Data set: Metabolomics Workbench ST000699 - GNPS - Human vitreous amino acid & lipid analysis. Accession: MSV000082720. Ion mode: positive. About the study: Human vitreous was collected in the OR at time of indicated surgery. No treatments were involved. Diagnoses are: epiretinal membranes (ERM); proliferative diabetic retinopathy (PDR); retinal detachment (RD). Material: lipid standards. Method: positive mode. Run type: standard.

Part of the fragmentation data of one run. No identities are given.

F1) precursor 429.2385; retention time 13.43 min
59.065|1
88.114|8
89.117|2
102.129|6
104.990|2
211.967|1
308.917|8
309.045|4
324.928|2
324.942|4
325.004|3
325.032|2
326.969|1
341.015|3
342.971|1
347.010|2
368.919|4
368.957|6
368.984|7
369.068|1
369.090|2
383.329|12
411.948|5
429.239|100

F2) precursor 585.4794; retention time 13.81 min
59.063|38
195.153|2
413.256|4
413.279|2
420.980|2
508.337|15
525.160|2
585.482|100

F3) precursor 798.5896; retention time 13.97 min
71.087|1
113.133|2
149.023|20
167.033|7
261.148|4
279.159|9
391.284|100
408.311|2
528.208|1
738.388|2
738.435|5
798.585|16

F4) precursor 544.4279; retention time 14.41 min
57.073|2
127.111|4
155.143|6
327.253|8
355.284|100
383.315|64

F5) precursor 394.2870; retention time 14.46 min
88.113|17
102.129|9
149.022|81
150.027|87
151.028|100
152.031|28
168.036|11
169.039|12
195.121|12
221.010|8
229.927|10
271.978|14
273.943|8
274.895|7
274.939|11
279.153|6
282.168|7
289.979|9
291.951|12
297.241|7
298.887|17
316.895|18
334.006|15
334.917|6
341.278|11
359.296|45
377.280|9
377.323|41

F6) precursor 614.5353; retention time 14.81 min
88.113|68
102.128|3
116.143|6
252.983|4
267.002|5
281.017|21
295.028|7
297.008|5
299.025|6
309.045|7
313.276|7
341.306|7
355.284|5
413.269|5
425.319|4
425.364|10
453.395|16
489.058|7
549.321|6
551.312|9
554.193|3
563.342|31
579.374|30
579.533|38
581.349|7
597.382|19
597.453|8
614.528|100

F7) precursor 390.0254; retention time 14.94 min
57.073|4
71.087|2
85.101|1
98.974|2
127.110|5
149.022|1
155.138|1
155.146|4
180.974|4
201.147|22
216.950|2
229.144|10
229.181|25
256.963|6
264.015|2
271.944|12
276.894|5
303.978|6
304.957|3
329.897|10
329.956|1
329.975|3
346.029|1
348.992|5
349.062|5
355.066|6
355.283|100
371.903|2

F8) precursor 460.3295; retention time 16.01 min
57.072|5
69.047|1
71.052|2
71.087|1
88.112|3
99.082|2
109.102|2
127.111|11
155.142|4
201.148|1
243.160|1
271.189|57
299.185|7
299.221|100
327.217|2
327.253|47
355.245|2
355.284|40
363.309|4
383.311|2
425.364|3
443.266|3

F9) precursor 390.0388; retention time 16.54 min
57.073|2
85.102|2
98.976|1
127.110|5
155.143|3
155.151|2
180.977|2
201.148|23
220.975|1
222.966|1
229.145|6
229.178|28
264.018|8
269.866|7
271.941|13
276.897|3
294.902|2
304.968|2
311.877|2
329.891|7
329.917|4
329.981|4
346.023|6
347.987|3
348.983|3
355.072|3
355.285|100
373.306|5

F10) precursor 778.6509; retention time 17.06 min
193.017|2
209.013|2
221.048|12
225.006|1
237.042|7
239.056|2
253.038|2
461.290|4
473.330|18
479.304|4
489.324|4
491.340|18
507.330|3
713.572|1
718.475|2
725.606|3
725.628|1
731.584|4
743.618|100
760.645|3
761.632|28
778.656|80

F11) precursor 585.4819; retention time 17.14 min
59.063|29
195.150|1
413.259|8
498.291|1
499.177|2
508.336|5
525.089|3
525.306|3
585.480|100

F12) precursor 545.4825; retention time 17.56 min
57.073|2
71.087|1
95.087|1
127.112|4
128.115|1
155.143|6
156.146|3
327.253|5
328.256|8
355.284|50
356.288|100
383.315|26
384.318|71

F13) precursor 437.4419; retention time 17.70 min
88.112|29
98.975|2
102.130|2
149.020|2
214.953|3
256.964|100
274.976|29
290.993|2
292.984|2
298.887|1
298.905|1
316.898|7
316.987|13
317.017|7
334.997|3
350.341|5
377.046|6
377.200|3
377.241|7
420.311|1
420.328|2
437.443|11

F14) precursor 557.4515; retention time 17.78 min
59.062|46
59.084|2
167.081|2
167.153|4
177.106|2
332.929|8
363.391|1
376.913|1
389.066|2
395.272|3
409.077|2
413.275|4
437.089|3
437.127|2
450.981|4
453.098|4
479.250|2
496.888|2
497.081|2
497.120|2
497.191|2
497.287|2
514.863|2
522.294|2
540.185|4
540.227|2
555.663|2
557.449|100

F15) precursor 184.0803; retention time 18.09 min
82.999|87
96.080|3
101.008|100
111.003|2
111.012|3
119.017|23
124.023|61
125.106|10
142.034|7
143.021|8
143.056|17
161.034|6
161.065|10
166.131|1
184.078|7

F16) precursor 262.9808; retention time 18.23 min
82.999|24
83.023|3
98.980|7
100.970|4
101.008|67
101.971|4
102.968|12
104.994|63
119.020|10
143.017|38
143.054|39
153.859|5
161.029|16
161.063|17
161.078|5
161.993|13
162.006|10
180.980|19
184.993|6
203.009|2
203.023|5
203.038|21
203.050|3
203.076|32
203.107|7
203.112|8
244.970|5
262.984|100

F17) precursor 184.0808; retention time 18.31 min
82.999|100
101.009|96
101.973|2
105.041|1
111.004|7
119.019|16
124.024|56
125.028|2
125.067|1
125.108|5
126.093|2
138.092|2
140.110|2
142.035|16
143.017|9
143.034|6
143.055|27
161.028|4
161.066|15
184.085|11
